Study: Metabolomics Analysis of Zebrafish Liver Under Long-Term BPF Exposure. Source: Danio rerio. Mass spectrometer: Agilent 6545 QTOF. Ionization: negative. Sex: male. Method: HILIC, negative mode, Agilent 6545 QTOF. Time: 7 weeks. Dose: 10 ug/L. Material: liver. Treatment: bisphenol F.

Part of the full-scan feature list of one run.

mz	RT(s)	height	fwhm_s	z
810.5	58	5.3e2	5	-
871.5	58	5.1e2	4	-
879.5	58	4.5e2	4	-
283.3	59	9.8e4	6	1
654.3	59	3.4e3	6	1
227.2	59	2.5e3	6	-
277.2	59	1.2e3	4	-
297.2	59	8.0e2	7	-
241.2	59	6.1e2	6	-
299.3	59	4.9e2	6	-
555.3	59	4.5e2	5	-
239.1	59	3.4e2	15	-
293.2	60	1.0e5	6	1
429.4	60	8.8e3	6	1
269.1	60	1.5e3	8	-
236.1	60	1.2e3	6	-
199.2	60	1.1e3	8	-
221.2	60	6.7e2	7	-
626.3	60	5.6e2	6	-
740.3	60	4.2e2	11	-
712.3	60	4.1e2	7	-
790.5	61	6.9e3	7	1
515.3	61	6.3e3	7	1
788.5	61	2.5e3	7	1
312.3	61	1.0e3	6	-
248.1	61	6.8e2	11	-
101.1	61	4.8e2	37	-
776.5	61	4.6e2	6	-
445.4	61	4.3e2	5	-
748.5	61	4.1e2	5	-
591.4	61	4.0e2	9	-
762.5	62	1.5e4	7	1
697.3	62	3.5e3	6	1
336.3	62	1.9e3	7	1
786.5	62	1.6e3	7	1
746.5	62	1.1e3	7	-
239.1	62	9.1e2	10	-
766.5	62	8.3e2	8	1
267.2	62	7.0e2	9	-
205.2	62	7.0e2	5	-
738.5	62	6.4e2	7	-
536.4	62	5.4e2	13	-
607.4	62	4.2e2	9	-
535.5	62	3.5e2	4	-
736.5	63	1.1e3	6	1
816.5	63	6.7e2	12	1
892.6	64	6.8e3	8	1
890.5	64	4.5e3	9	1
894.6	64	2.8e3	8	1
960.6	64	1.8e3	7	1
938.6	64	1.5e3	8	1
912.5	64	1.3e3	9	1
185.2	64	6.7e2	7	-
932.6	64	6.4e2	10	1
914.5	64	5.7e2	8	-
876.6	64	5.6e2	9	1
920.6	64	4.9e2	6	-
934.6	64	4.9e2	7	1
874.6	64	3.8e2	11	-
878.6	64	3.5e2	5	-
834.6	64	3.4e2	5	-
912.6	64	3.2e2	8	-
866.6	65	7.5e4	7	1
820.6	65	1.3e4	9	1
157.1	65	9.6e3	7	1
171.1	65	8.1e3	6	1
840.5	65	7.8e3	9	1
850.6	65	4.1e3	8	1
842.5	65	2.8e3	9	1
852.6	65	1.9e3	9	1
844.6	65	1.6e3	9	1
114.9	65	1.6e3	14	-
846.6	65	1.3e3	9	1
880.6	65	1.2e3	9	1
804.6	65	1.1e3	9	1
802.6	65	7.2e2	9	-
824.5	65	7.1e2	8	1
848.6	65	7.1e2	14	1
882.6	65	5.9e2	7	-
183.0	65	4.8e2	39	-
826.6	65	3.7e2	6	-
818.5	66	7.2e3	9	1
864.5	66	1.3e3	9	1
143.1	66	1.0e3	17	-
794.5	66	7.5e2	11	1
289.1	66	3.9e2	7	-
165.0	67	1.2e3	5	-
226.2	68	4.2e2	6	-
531.3	69	1.5e5	8	1
113.0	69	5.9e3	6	-
69.0	69	1.0e3	5	-
529.3	69	8.2e2	11	-
115.1	69	6.9e2	4	-
143.1	70	2.5e3	5	-
498.3	70	1.2e3	8	-
873.7	70	5.2e2	9	-
381.2	70	4.8e2	11	-
125.9	70	4.7e2	25	-
763.6	72	5.5e3	7	1
87.0	72	5.8e2	45	-
747.6	72	4.4e2	5	-
129.1	73	1.2e3	6	-
643.3	73	8.9e2	5	-
568.3	73	8.9e2	6	-
178.0	73	6.1e2	5	-
288.3	73	4.9e2	4	-
333.1	73	4.5e2	5	-
735.5	73	3.1e2	4	-
619.3	74	2.1e3	6	1
599.3	74	1.9e3	5	-
129.1	74	9.5e2	6	-
628.3	75	8.2e3	5	1
524.3	75	6.1e3	5	1
650.4	75	2.4e3	5	1
610.4	75	1.4e3	4	-
617.3	75	1.2e3	5	-
547.3	75	7.2e2	4	-
612.3	75	6.1e2	4	-
352.3	75	6.0e2	20	-
597.3	75	5.8e2	4	-
582.3	76	1.2e4	4	1
584.4	76	6.6e3	4	1
580.3	76	5.5e3	4	-
480.3	76	5.2e3	5	-
115.1	76	1.9e3	6	-
570.3	76	1.7e3	4	-
478.3	76	1.3e3	4	-
602.3	76	1.3e3	4	-
237.1	76	1.1e3	12	-
500.3	76	5.9e2	4	-
556.3	77	1.1e5	4	1
91.0	77	1.5e4	44	1
242.0	77	7.4e3	4	1
540.3	77	5.7e3	4	-
452.3	77	5.4e3	5	-
514.3	77	5.0e3	3	1
103.0	77	4.2e3	4	-
409.2	77	2.4e3	4	-
134.0	77	1.7e3	3	-
101.0	77	1.1e3	4	-
213.1	77	9.8e2	4	-
75.0	77	8.6e2	43	-
120.1	77	8.3e2	4	-
198.0	77	6.8e2	5	-
228.1	77	4.7e2	8	-
89.0	79	1.0e3	8	-
140.1	79	4.9e2	8	-
84.0	80	1.5e3	19	-
169.1	80	1.4e3	10	-
214.0	80	6.3e2	16	-
184.1	80	4.7e2	10	-
229.1	81	4.2e2	6	-
173.0	82	3.5e3	13	1
705.3	82	1.1e3	11	1
208.9	82	6.9e2	17	-
343.1	82	5.7e2	10	-
232.9	83	4.0e2	11	-
499.2	83	3.9e2	13	-
485.1	84	4.4e2	17	-
155.0	85	7.1e2	17	-
210.9	85	3.5e2	9	-
272.9	91	4.5e2	20	-
194.9	92	1.8e3	30	1
143.1	93	5.5e2	56	-
157.1	94	5.5e2	31	-
75.0	95	5.2e2	8	-
92.0	95	3.7e2	10	-
560.9	95	3.7e2	25	-
337.9	99	3.0e3	185	-
339.9	99	1.2e3	177	-
336.9	99	4.0e2	27	-
150.0	100	4.3e2	40	-
101.0	102	1.0e3	7	-
136.0	102	8.0e2	14	-
339.2	102	6.7e2	33	-
820.6	102	5.4e2	10	-
183.0	103	1.3e3	17	-
258.9	103	9.6e2	13	-
213.1	103	7.5e2	9	-
762.5	103	4.6e2	10	1
312.2	103	3.8e2	11	-
265.1	103	3.6e2	14	-
966.0	103	3.4e2	28	-
531.3	104	2.2e3	10	-
866.5	104	9.3e2	12	1
115.1	104	6.0e2	7	-
198.0	104	4.0e2	11	-
790.5	104	3.5e2	9	-
203.9	104	3.2e2	9	-
166.1	105	9.2e3	13	1
242.0	105	3.1e3	15	1
239.1	105	4.5e2	15	-
249.0	106	1.2e5	19	1
113.0	106	2.1e3	14	-
311.2	106	1.9e3	31	-
297.2	106	8.8e2	22	-
136.0	106	7.8e2	10	-
256.1	106	5.7e2	18	-
69.0	106	3.2e2	8	-
114.9	107	4.5e3	12	-
